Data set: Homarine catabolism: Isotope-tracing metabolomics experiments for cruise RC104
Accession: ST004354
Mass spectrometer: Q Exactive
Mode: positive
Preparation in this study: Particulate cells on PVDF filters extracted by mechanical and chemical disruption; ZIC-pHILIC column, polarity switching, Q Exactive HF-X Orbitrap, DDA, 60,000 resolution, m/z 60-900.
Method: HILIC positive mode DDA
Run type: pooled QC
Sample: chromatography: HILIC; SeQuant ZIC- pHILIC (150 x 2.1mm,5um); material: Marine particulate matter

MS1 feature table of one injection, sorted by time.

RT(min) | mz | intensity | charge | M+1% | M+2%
17.54 | 329.9786 | 1.0e4 | - | - | -
17.54 | 416.9777 | 9.9e3 | - | - | -
17.54 | 164.6117 | 9.8e3 | - | - | -
17.54 | 181.1626 | 9.5e3 | - | - | -
17.54 | 299.9808 | 9.1e3 | - | - | -
17.56 | 141.0059 | 8.2e3 | - | - | -
17.58 | 225.9840 | 1.1e4 | - | - | -
17.58 | 394.0064 | 9.8e3 | - | - | -
17.58 | 436.3418 | 8.7e3 | - | - | -
17.60 | 256.2632 | 9.1e3 | - | - | -
17.63 | 544.9375 | 9.4e3 | - | - | -
17.63 | 315.9984 | 7.8e3 | - | - | -
17.65 | 153.0505 | 9.8e3 | - | - | -
17.65 | 539.8727 | 8.9e3 | - | - | -
17.67 | 142.0479 | 1.7e4 | - | - | -
17.67 | 498.9500 | 1.1e4 | - | - | -
17.67 | 159.0303 | 7.7e3 | - | - | -
17.67 | 246.0210 | 7.6e3 | - | - | -
17.67 | 259.0082 | 7.6e3 | - | - | -
17.70 | 392.2871 | 7.9e3 | - | - | -
17.70 | 345.9156 | 7.9e3 | - | - | -
17.72 | 498.9146 | 1.2e4 | - | - | -
17.72 | 220.9194 | 9.5e3 | - | - | -
17.72 | 268.9770 | 8.4e3 | - | - | -
17.72 | 83.5364 | 7.7e3 | - | - | -
17.75 | 215.0884 | 1.4e4 | - | - | -
17.75 | 390.9393 | 1.1e4 | - | - | -
17.75 | 289.9581 | 7.8e3 | - | - | -
17.75 | 123.0554 | 7.6e3 | - | - | -
17.75 | 142.0140 | 7.5e3 | - | - | -
17.77 | 315.0034 | 1.2e4 | - | - | -
17.77 | 74.5312 | 9.6e3 | - | - | -
17.77 | 95.0189 | 8.3e3 | - | - | -
17.79 | 327.9435 | 9.8e3 | - | - | -
17.79 | 82.0531 | 8.5e3 | - | - | -
17.79 | 186.0359 | 7.7e3 | - | - | -
17.81 | 101.0349 | 1.0e4 | - | - | -
17.81 | 77.0392 | 9.0e3 | - | - | -
17.81 | 229.9497 | 8.9e3 | - | - | -
17.81 | 222.1122 | 8.6e3 | - | - | -
17.81 | 468.9049 | 8.0e3 | - | - | -
17.81 | 222.9523 | 7.7e3 | - | - | -
17.81 | 112.0873 | 7.7e3 | - | - | -
17.84 | 219.9892 | 2.1e4 | - | - | -
17.84 | 144.1018 | 7.8e3 | - | - | -
17.86 | 212.9383 | 8.2e3 | - | - | -
17.86 | 141.0062 | 7.7e3 | - | - | -
17.89 | 237.0007 | 2.0e4 | - | - | -
17.89 | 115.0601 | 1.6e4 | - | - | -
17.89 | 362.9271 | 9.0e3 | - | - | -
17.89 | 642.8870 | 8.0e3 | - | - | -
17.91 | 542.9397 | 1.6e4 | 1 | 55 | -
17.91 | 294.9786 | 8.5e3 | - | - | -
17.91 | 301.9516 | 8.0e3 | - | - | -
17.93 | 95.0495 | 5.1e4 | - | - | -
17.93 | 203.9555 | 9.3e3 | - | - | -
17.93 | 158.0964 | 8.4e3 | - | - | -
17.95 | 161.9988 | 1.0e4 | - | - | -
17.98 | 164.6117 | 1.2e4 | - | - | -
17.98 | 75.0941 | 1.1e4 | - | - | -
17.98 | 142.1226 | 9.8e3 | - | - | -
17.98 | 202.0397 | 8.7e3 | - | - | -
17.98 | 354.9773 | 8.4e3 | - | - | -
17.98 | 311.9551 | 8.4e3 | - | - | -
18.00 | 223.0501 | 1.8e4 | - | - | -
18.00 | 502.9146 | 7.9e3 | - | - | -
18.02 | 198.0091 | 4.8e4 | - | - | -
18.02 | 183.0327 | 1.1e4 | - | - | -
18.02 | 100.0509 | 9.6e3 | - | - | -
18.02 | 99.0920 | 9.0e3 | - | - | -
18.05 | 130.9328 | 1.2e4 | - | - | -
18.05 | 97.0845 | 1.1e4 | - | - | -
18.05 | 104.0495 | 9.3e3 | - | - | -
18.07 | 242.9956 | 8.4e3 | - | - | -
18.09 | 116.1265 | 3.0e4 | - | - | -
18.09 | 182.0338 | 1.4e4 | - | - | -
18.09 | 81.5211 | 1.2e4 | - | - | -
18.09 | 109.0763 | 9.7e3 | - | - | -
18.09 | 199.1691 | 8.5e3 | - | - | -
18.12 | 142.0140 | 8.3e3 | - | - | -
18.14 | 165.1466 | 1.1e4 | - | - | -
18.14 | 192.0617 | 9.1e3 | - | - | -
18.17 | 165.0508 | 1.1e4 | - | - | -
18.17 | 100.0397 | 9.5e3 | - | - | -
18.17 | 77.0392 | 8.4e3 | - | - | -
18.19 | 215.0886 | 1.7e4 | - | - | -
18.19 | 166.0733 | 1.6e4 | - | - | -
18.19 | 142.0480 | 1.5e4 | - | - | -
18.19 | 284.0034 | 1.3e4 | - | - | -
18.19 | 123.0659 | 8.5e3 | - | - | -
18.19 | 187.1263 | 8.0e3 | - | - | -
18.22 | 168.0502 | 1.1e4 | - | - | -
18.22 | 198.1277 | 9.9e3 | - | - | -
18.22 | 181.0413 | 9.2e3 | - | - | -
18.22 | 295.9777 | 7.6e3 | - | - | -
18.24 | 104.1073 | 9.9e3 | - | - | -
18.26 | 229.1990 | 9.8e3 | - | - | -
18.26 | 95.0859 | 8.5e3 | - | - | -
18.26 | 142.1226 | 8.3e3 | - | - | -
18.28 | 525.8929 | 9.9e3 | - | - | -
18.31 | 202.9970 | 3.3e4 | - | - | -
18.31 | 132.1019 | 2.7e4 | - | - | -
18.31 | 141.0063 | 1.4e4 | - | - | -
18.31 | 260.0010 | 1.3e4 | - | - | -
18.31 | 138.0549 | 9.5e3 | - | - | -
18.31 | 300.9653 | 9.3e3 | - | - | -
18.31 | 123.0655 | 8.7e3 | - | - | -
18.31 | 88.0878 | 8.1e3 | - | - | -
18.31 | 243.2066 | 8.1e3 | - | - | -
18.31 | 282.9692 | 7.9e3 | - | - | -
18.31 | 112.0508 | 7.5e3 | - | - | -
18.33 | 115.0602 | 1.8e4 | - | - | -
18.33 | 172.1160 | 9.8e3 | - | - | -
18.35 | 226.1588 | 1.0e4 | - | - | -
18.35 | 106.0528 | 8.2e3 | - | - | -
18.38 | 179.0636 | 8.0e3 | - | - | -
18.38 | 240.0141 | 7.8e3 | - | - | -
18.40 | 163.5245 | 1.2e4 | - | - | -
18.40 | 497.9181 | 1.1e4 | - | - | -
18.40 | 123.3942 | 1.1e4 | - | - | -
18.40 | 103.0870 | 7.9e3 | - | - | -
18.42 | 327.9435 | 8.3e3 | - | - | -
18.42 | 110.0603 | 7.9e3 | - | - | -
18.47 | 331.0105 | 1.1e4 | - | - | -
18.47 | 88.0890 | 1.1e4 | - | - | -
18.47 | 159.0614 | 1.0e4 | - | - | -
18.47 | 125.0470 | 9.5e3 | - | - | -
18.47 | 319.1148 | 7.6e3 | - | - | -
18.49 | 99.0920 | 1.0e4 | - | - | -
18.49 | 524.8963 | 9.8e3 | - | - | -
18.49 | 648.8845 | 9.1e3 | - | - | -
18.52 | 663.8606 | 1.1e4 | - | - | -
18.52 | 90.5263 | 9.9e3 | - | - | -
18.54 | 212.9858 | 4.3e4 | - | - | -
18.54 | 288.9999 | 8.0e3 | - | - | -
18.54 | 142.0020 | 7.9e3 | - | - | -
18.56 | 170.0682 | 1.4e4 | - | - | -
18.56 | 170.0269 | 9.9e3 | - | - | -
18.56 | 112.0508 | 9.0e3 | - | - | -
18.56 | 117.1024 | 8.5e3 | - | - | -
18.56 | 294.9786 | 8.4e3 | - | - | -
18.56 | 102.0665 | 7.8e3 | - | - | -
18.59 | 142.0480 | 1.7e4 | - | - | -
18.59 | 151.0964 | 8.6e3 | - | - | -
18.59 | 164.1057 | 8.6e3 | - | - | -
18.59 | 226.0240 | 7.5e3 | - | - | -
18.61 | 73.0783 | 1.4e4 | - | - | -
18.61 | 238.0347 | 9.5e3 | - | - | -
18.61 | 226.1801 | 9.1e3 | - | - | -
18.61 | 83.0861 | 7.9e3 | - | - | -
18.61 | 123.0156 | 7.7e3 | - | - | -
18.63 | 409.9840 | 9.4e3 | - | - | -
18.63 | 254.9987 | 9.3e3 | - | - | -
18.63 | 543.9410 | 9.2e3 | - | - | -
18.63 | 525.8929 | 8.4e3 | - | - | -
18.63 | 186.1851 | 7.8e3 | - | - | -
18.65 | 99.5315 | 8.6e3 | - | - | -
18.65 | 358.2009 | 8.5e3 | - | - | -
18.65 | 343.2952 | 8.2e3 | - | - | -
18.68 | 84.0813 | 4.2e4 | - | - | -
18.68 | 238.9879 | 2.9e4 | - | - | -
18.68 | 222.0239 | 1.4e4 | - | - | -
18.68 | 240.9855 | 9.6e3 | - | - | -
18.68 | 229.0721 | 8.5e3 | - | - | -
18.70 | 256.2632 | 8.6e3 | - | - | -
18.70 | 229.9498 | 8.6e3 | - | - | -
18.73 | 130.0863 | 3.5e4 | - | - | -
18.73 | 123.0655 | 9.0e3 | - | - | -
18.73 | 544.9377 | 8.6e3 | - | - | -
18.73 | 175.1229 | 7.8e3 | - | - | -
18.75 | 68.0502 | 1.2e4 | - | - | -
18.75 | 173.1285 | 8.7e3 | - | - | -
18.75 | 290.2686 | 8.1e3 | - | - | -
18.77 | 142.1226 | 9.7e3 | - | - | -
18.77 | 470.9377 | 7.7e3 | - | - | -
18.79 | 60.0581 | 2.3e4 | - | - | -
18.79 | 647.8833 | 1.4e4 | - | - | -
18.79 | 241.9992 | 9.4e3 | - | - | -
18.79 | 234.1851 | 8.6e3 | - | - | -
18.79 | 102.0666 | 8.6e3 | - | - | -
18.82 | 73.5324 | 3.9e4 | - | - | -
18.82 | 223.0207 | 1.6e4 | - | - | -
18.82 | 304.9366 | 1.5e4 | - | - | -
18.82 | 274.2738 | 8.7e3 | - | - | -
18.84 | 182.0339 | 1.4e4 | - | - | -
18.84 | 128.0707 | 1.3e4 | - | - | -
18.84 | 99.0921 | 9.5e3 | - | - | -
18.84 | 81.5211 | 7.9e3 | - | - | -
18.84 | 186.0359 | 7.8e3 | - | - | -
18.86 | 260.9971 | 1.1e4 | - | - | -
18.89 | 300.9652 | 1.1e4 | - | - | -
18.89 | 118.1228 | 1.1e4 | - | - | -
18.89 | 319.1151 | 1.0e4 | - | - | -
18.89 | 209.0519 | 9.9e3 | - | - | -
18.89 | 268.9769 | 9.0e3 | - | - | -
18.91 | 245.0198 | 1.0e4 | - | - | -
18.96 | 136.0215 | 1.2e4 | - | - | -
18.96 | 418.9516 | 1.2e4 | - | - | -
18.96 | 240.9855 | 1.1e4 | - | - | -
18.96 | 181.1627 | 9.3e3 | - | - | -
18.96 | 104.9081 | 8.5e3 | - | - | -
18.96 | 219.0473 | 8.3e3 | - | - | -
18.98 | 344.9551 | 1.7e4 | - | - | -
18.98 | 96.0448 | 1.0e4 | - | - | -
18.98 | 100.0509 | 8.0e3 | - | - | -
18.98 | 196.9752 | 8.0e3 | - | - | -
19.00 | 244.0235 | 4.5e4 | - | - | -
19.00 | 135.0474 | 4.3e4 | - | - | -
19.00 | 183.0782 | 2.2e4 | - | - | -
19.00 | 202.9970 | 1.8e4 | - | - | -
19.00 | 142.0479 | 1.5e4 | - | - | -
19.00 | 187.1077 | 1.5e4 | - | - | -
19.00 | 319.1142 | 1.3e4 | - | - | -
19.00 | 415.9812 | 1.3e4 | - | - | -
19.00 | 141.0064 | 1.0e4 | - | - | -
19.00 | 229.1990 | 8.9e3 | - | - | -
19.00 | 87.0558 | 8.6e3 | - | - | -
19.00 | 104.1073 | 8.6e3 | - | - | -
19.00 | 198.1277 | 8.1e3 | - | - | -
19.02 | 158.9860 | 9.8e3 | - | - | -
19.02 | 99.9877 | 9.3e3 | - | - | -
19.02 | 161.9988 | 9.2e3 | - | - | -
19.02 | 117.0661 | 7.7e3 | - | - | -
19.02 | 89.0602 | 7.7e3 | - | - | -
19.05 | 253.9646 | 3.5e4 | - | - | -
19.05 | 164.0337 | 9.2e3 | - | - | -
19.05 | 329.9789 | 8.9e3 | - | - | -
19.07 | 283.9538 | 1.4e4 | - | - | -
19.07 | 261.9459 | 1.3e4 | - | - | -
19.07 | 106.0379 | 1.2e4 | - | - | -
19.09 | 254.9987 | 9.7e3 | - | - | -
19.09 | 224.9873 | 8.6e3 | - | - | -
19.12 | 141.0220 | 1.1e4 | - | - | -
19.12 | 256.9755 | 1.1e4 | - | - | -
19.12 | 73.0784 | 9.5e3 | - | - | -
19.14 | 142.1226 | 9.5e3 | - | - | -
19.14 | 164.0279 | 9.3e3 | - | - | -
19.14 | 158.1540 | 8.6e3 | - | - | -
19.14 | 192.0616 | 8.4e3 | - | - | -
19.17 | 142.0478 | 1.4e4 | - | - | -
19.17 | 503.9110 | 1.1e4 | - | - | -
19.17 | 392.2871 | 8.5e3 | - | - | -
19.19 | 346.9496 | 1.2e4 | - | - | -
19.19 | 247.1650 | 9.3e3 | - | - | -
19.19 | 88.0888 | 8.5e3 | - | - | -
19.19 | 419.9527 | 7.8e3 | - | - | -
19.21 | 439.9937 | 1.6e4 | - | - | -
19.21 | 453.9737 | 1.5e4 | - | - | -
19.21 | 181.0413 | 9.9e3 | - | - | -
19.21 | 105.0743 | 8.3e3 | - | - | -
19.21 | 142.0140 | 8.3e3 | - | - | -
19.24 | 107.0607 | 8.2e3 | - | - | -
19.26 | 179.0538 | 3.8e4 | - | - | -
19.26 | 141.0138 | 2.5e4 | - | - | -
19.26 | 409.9838 | 1.1e4 | - | - | -
19.26 | 178.1225 | 7.5e3 | - | - | -
19.28 | 138.9688 | 1.4e4 | - | - | -
19.28 | 359.1383 | 1.2e4 | - | - | -
19.28 | 203.9555 | 1.0e4 | - | - | -
19.28 | 327.9435 | 1.0e4 | - | - | -
19.28 | 315.9985 | 9.3e3 | - | - | -
19.28 | 89.0602 | 8.7e3 | - | - | -
19.28 | 181.1625 | 8.3e3 | - | - | -
19.30 | 437.9964 | 3.2e4 | - | - | -
19.30 | 184.0750 | 2.2e4 | - | - | -
19.30 | 438.9975 | 1.6e4 | - | - | -
19.30 | 179.0103 | 1.2e4 | - | - | -
19.30 | 543.9406 | 1.2e4 | - | - | -
19.30 | 88.1126 | 1.2e4 | - | - | -
19.30 | 268.9770 | 1.1e4 | - | - | -
19.30 | 544.9375 | 1.1e4 | - | - | -
19.30 | 123.0553 | 9.7e3 | - | - | -
19.30 | 301.9517 | 9.5e3 | - | - | -
19.30 | 243.2065 | 8.1e3 | - | - | -
19.33 | 183.0807 | 1.1e4 | - | - | -
19.33 | 161.9988 | 9.5e3 | - | - | -
19.33 | 416.9777 | 9.3e3 | - | - | -
19.33 | 181.0513 | 8.7e3 | - | - | -
19.33 | 179.0637 | 8.0e3 | - | - | -
19.33 | 311.9550 | 7.9e3 | - | - | -
19.35 | 112.0997 | 1.0e4 | - | - | -
19.35 | 199.9961 | 8.9e3 | - | - | -
19.35 | 241.9986 | 8.4e3 | - | - | -
19.38 | 221.0232 | 5.1e4 | - | - | -
19.38 | 128.9535 | 1.6e4 | - | - | -
19.38 | 183.0326 | 1.0e4 | - | - | -
19.38 | 289.0000 | 8.9e3 | - | - | -
19.38 | 289.9580 | 7.8e3 | - | - | -
19.40 | 167.0613 | 2.0e4 | - | - | -
19.40 | 142.0480 | 1.7e4 | - | - | -
19.40 | 319.1146 | 1.0e4 | - | - | -
19.40 | 394.0064 | 1.0e4 | - | - | -
19.40 | 201.1345 | 8.8e3 | - | - | -
19.42 | 186.9608 | 1.8e4 | - | - | -
19.42 | 313.1430 | 1.3e4 | - | - | -
19.42 | 97.0400 | 1.2e4 | - | - | -
19.42 | 112.0872 | 1.1e4 | - | - | -
19.42 | 434.9292 | 1.1e4 | - | - | -
19.45 | 115.0602 | 1.6e4 | - | - | -
19.45 | 101.1077 | 1.2e4 | - | - | -
19.45 | 129.1135 | 1.2e4 | - | - | -
19.45 | 75.0941 | 8.9e3 | - | - | -
19.45 | 88.0888 | 8.8e3 | - | - | -
19.49 | 119.0398 | 3.2e4 | - | - | -
19.49 | 225.9840 | 1.0e4 | - | - | -
19.49 | 176.1159 | 1.0e4 | - | - | -
19.54 | 73.5324 | 3.7e4 | - | - | -
19.54 | 301.9517 | 8.9e3 | - | - | -
19.54 | 416.9776 | 8.5e3 | - | - | -
19.54 | 290.2686 | 7.6e3 | - | - | -
19.56 | 157.9792 | 2.5e4 | - | - | -
19.56 | 156.9825 | 2.2e4 | - | - | -
19.56 | 83.0393 | 9.8e3 | - | - | -
19.58 | 130.0975 | 2.4e4 | - | - | -
19.61 | 123.3941 | 1.3e4 | - | - | -
19.61 | 142.0477 | 1.1e4 | - | - | -
19.61 | 324.2166 | 9.3e3 | - | - | -
19.61 | 123.0656 | 8.5e3 | - | - | -
19.63 | 503.9107 | 8.6e3 | - | - | -
19.63 | 253.9522 | 8.5e3 | - | - | -
19.63 | 181.9942 | 7.7e3 | - | - | -
19.65 | 93.0407 | 1.3e4 | - | - | -
19.65 | 502.9144 | 1.1e4 | - | - | -
19.70 | 123.0073 | 2.6e4 | - | - | -
19.73 | 123.0552 | 9.3e3 | - | - | -
19.73 | 193.1335 | 7.6e3 | - | - | -
19.75 | 194.0845 | 4.9e4 | - | - | -
19.75 | 141.0064 | 8.9e3 | - | - | -
19.75 | 648.8844 | 8.0e3 | - | - | -
19.77 | 127.0979 | 2.6e4 | - | - | -
19.77 | 156.9826 | 2.3e4 | - | - | -
19.77 | 500.9477 | 7.9e3 | - | - | -
19.80 | 286.9853 | 1.2e4 | - | - | -
19.80 | 315.0035 | 1.1e4 | - | - | -
19.80 | 123.0152 | 9.8e3 | - | - | -
19.82 | 103.0869 | 9.9e3 | - | - | -
19.82 | 229.0721 | 9.7e3 | - | - | -
19.82 | 158.1539 | 8.0e3 | - | - | -
19.84 | 358.2009 | 9.2e3 | - | - | -
19.84 | 104.0495 | 7.7e3 | - | - | -
19.84 | 392.2871 | 7.5e3 | - | - | -
19.84 | 178.1225 | 7.5e3 | - | - | -
19.87 | 99.9710 | 8.2e3 | - | - | -
19.89 | 368.9575 | 1.3e4 | - | - | -
19.89 | 123.0657 | 8.3e3 | - | - | -
19.89 | 362.9272 | 8.1e3 | - | - | -
19.91 | 156.0767 | 1.3e4 | - | - | -
19.91 | 497.9180 | 1.1e4 | - | - | -
19.91 | 345.9154 | 8.4e3 | - | - | -
19.91 | 183.0806 | 8.3e3 | - | - | -
19.91 | 88.0889 | 7.5e3 | - | - | -
19.93 | 166.0709 | 4.4e4 | - | - | -
19.93 | 119.0397 | 3.9e4 | - | - | -
19.93 | 186.1852 | 1.1e4 | - | - | -
19.93 | 418.9516 | 1.1e4 | - | - | -
19.95 | 83.0393 | 1.0e4 | - | - | -
19.95 | 308.9902 | 8.1e3 | - | - | -
19.95 | 196.9751 | 7.6e3 | - | - | -
19.98 | 260.9971 | 7.7e3 | - | - | -
20.02 | 142.0480 | 1.5e4 | - | - | -
20.02 | 123.3942 | 1.1e4 | - | - | -
20.02 | 256.9755 | 8.0e3 | - | - | -
20.05 | 137.0559 | 9.8e3 | - | - | -
20.07 | 319.1145 | 9.2e3 | - | - | -
20.09 | 254.9987 | 1.1e4 | - | - | -
20.09 | 117.1024 | 9.2e3 | - | - | -
20.12 | 234.1851 | 7.5e3 | - | - | -
20.14 | 119.0397 | 3.3e4 | - | - | -
20.14 | 115.0949 | 1.3e4 | - | - | -
20.16 | 88.1126 | 9.8e3 | - | - | -
20.16 | 109.1015 | 8.8e3 | - | - | -
20.16 | 100.0509 | 8.8e3 | - | - | -
20.16 | 172.1160 | 8.7e3 | - | - | -
20.16 | 495.8828 | 7.9e3 | - | - | -
20.19 | 289.9841 | 8.2e3 | - | - | -
20.21 | 156.9825 | 2.4e4 | - | - | -
20.21 | 329.9639 | 8.0e3 | - | - | -
20.24 | 195.0878 | 8.6e3 | - | - | -
20.26 | 145.0276 | 1.0e4 | - | - | -
20.26 | 243.0163 | 9.1e3 | - | - | -
20.28 | 198.0091 | 3.9e4 | - | - | -
20.28 | 498.9500 | 1.3e4 | - | - | -
20.28 | 196.9752 | 9.1e3 | - | - | -
20.28 | 244.0235 | 7.8e3 | - | - | -
20.28 | 226.1800 | 7.5e3 | - | - | -
20.30 | 123.3941 | 1.2e4 | - | - | -
20.30 | 206.9339 | 1.1e4 | - | - | -
20.30 | 544.9376 | 8.6e3 | - | - | -
20.30 | 396.0928 | 8.0e3 | - | - | -
20.30 | 163.5244 | 7.7e3 | - | - | -
20.33 | 224.9872 | 9.1e3 | - | - | -
20.38 | 343.2951 | 1.1e4 | - | - | -
20.38 | 150.0266 | 7.9e3 | - | - | -
20.38 | 280.9986 | 7.8e3 | - | - | -
20.38 | 259.0080 | 7.5e3 | - | - | -
20.40 | 199.1692 | 8.1e3 | - | - | -
20.40 | 200.0341 | 8.1e3 | - | - | -
20.40 | 181.9942 | 7.8e3 | - | - | -
20.43 | 91.0547 | 1.1e4 | - | - | -
20.43 | 268.9769 | 8.0e3 | - | - | -
